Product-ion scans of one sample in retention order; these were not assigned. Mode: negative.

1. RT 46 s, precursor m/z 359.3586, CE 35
- 78.9587=75%
- 92.9277=67%
- 94.9247=56%
- 96.9218=17%
- 96.9597=100%
- 96.9692=18%
- 124.0069=14%
- 154.9277=16%
- 165.0399=11%
- 180.9065=20%
- 222.8915=19%
- 238.8998=44%
- 256.8975=11%
- 260.8842=44%
- 294.8320=28%
- 312.8307=18%
- 322.8365=70%
- 340.8466=18%

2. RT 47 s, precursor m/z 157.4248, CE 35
- 78.9588=16%
- 96.9599=41%
- 96.9692=100%
- 97.0040=11%
- 98.9555=5%
- 113.0604=5%
- 114.0305=10%
- 138.9143=21%

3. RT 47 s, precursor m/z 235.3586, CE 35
- 59.0136=4%
- 89.0241=7%
- 92.9277=100%
- 96.9692=4%
- 115.0032=5%
- 116.0350=5%
- 176.9000=35%
- 176.9095=11%
- 178.0502=9%

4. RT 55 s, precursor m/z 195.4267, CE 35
- 96.9597=100%
- 115.0033=5%
- 124.0070=4%
- 152.0017=4%

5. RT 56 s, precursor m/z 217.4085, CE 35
- 96.9597=100%
- 119.0346=6%

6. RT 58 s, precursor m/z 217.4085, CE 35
- 96.9597=100%

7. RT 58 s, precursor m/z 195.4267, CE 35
- 96.9597=100%

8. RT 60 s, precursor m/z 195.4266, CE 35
- 96.9598=100%

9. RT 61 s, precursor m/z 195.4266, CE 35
- 96.9597=100%

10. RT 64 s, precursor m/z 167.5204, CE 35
- 41.9985=10%
- 96.0201=11%
- 124.0149=100%

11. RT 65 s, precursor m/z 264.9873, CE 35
- 96.9597=100%

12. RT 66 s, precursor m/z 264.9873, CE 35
- 96.9598=100%

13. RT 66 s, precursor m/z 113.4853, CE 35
- 68.9955=100%

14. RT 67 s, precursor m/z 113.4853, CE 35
- 68.9955=100%

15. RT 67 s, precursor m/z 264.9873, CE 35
- 96.9597=100%

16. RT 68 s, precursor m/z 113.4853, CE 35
- 68.9955=100%

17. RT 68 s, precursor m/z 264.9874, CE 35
- 96.9597=100%

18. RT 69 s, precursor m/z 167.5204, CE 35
- 41.9985=8%
- 96.0200=10%
- 124.0149=100%
- 125.0183=5%

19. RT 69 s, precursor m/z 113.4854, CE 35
- 68.9955=100%

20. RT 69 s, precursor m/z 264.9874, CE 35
- 96.9597=100%

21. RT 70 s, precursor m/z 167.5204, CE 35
- 41.9984=11%
- 44.9981=6%
- 96.0200=9%
- 124.0149=100%
- 124.0399=4%

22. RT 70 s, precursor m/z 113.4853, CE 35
- 68.9955=100%

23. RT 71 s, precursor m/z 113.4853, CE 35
- 68.9955=100%

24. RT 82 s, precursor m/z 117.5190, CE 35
- 73.0293=100%
- 99.0084=8%

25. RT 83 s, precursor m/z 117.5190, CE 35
- 73.0293=100%
- 99.0084=6%

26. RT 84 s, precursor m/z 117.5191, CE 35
- 73.0293=100%
- 99.0084=5%

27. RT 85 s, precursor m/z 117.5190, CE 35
- 73.0293=100%

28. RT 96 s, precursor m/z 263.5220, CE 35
- 79.9570=14%
- 96.9597=4%
- 150.0317=35%
- 165.0551=100%
- 166.0583=10%
- 183.0656=14%
- 203.0011=9%

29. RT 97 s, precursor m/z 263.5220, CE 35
- 79.9571=13%
- 96.9598=4%
- 150.0318=37%
- 165.0551=100%
- 166.0585=9%
- 183.0655=13%
- 203.0013=8%

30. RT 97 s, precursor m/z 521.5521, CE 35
- 199.0064=5%
- 260.0224=100%
- 261.0257=9%

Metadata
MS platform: Thermo Orbitrap Exploris 480
Run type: pooled QC
This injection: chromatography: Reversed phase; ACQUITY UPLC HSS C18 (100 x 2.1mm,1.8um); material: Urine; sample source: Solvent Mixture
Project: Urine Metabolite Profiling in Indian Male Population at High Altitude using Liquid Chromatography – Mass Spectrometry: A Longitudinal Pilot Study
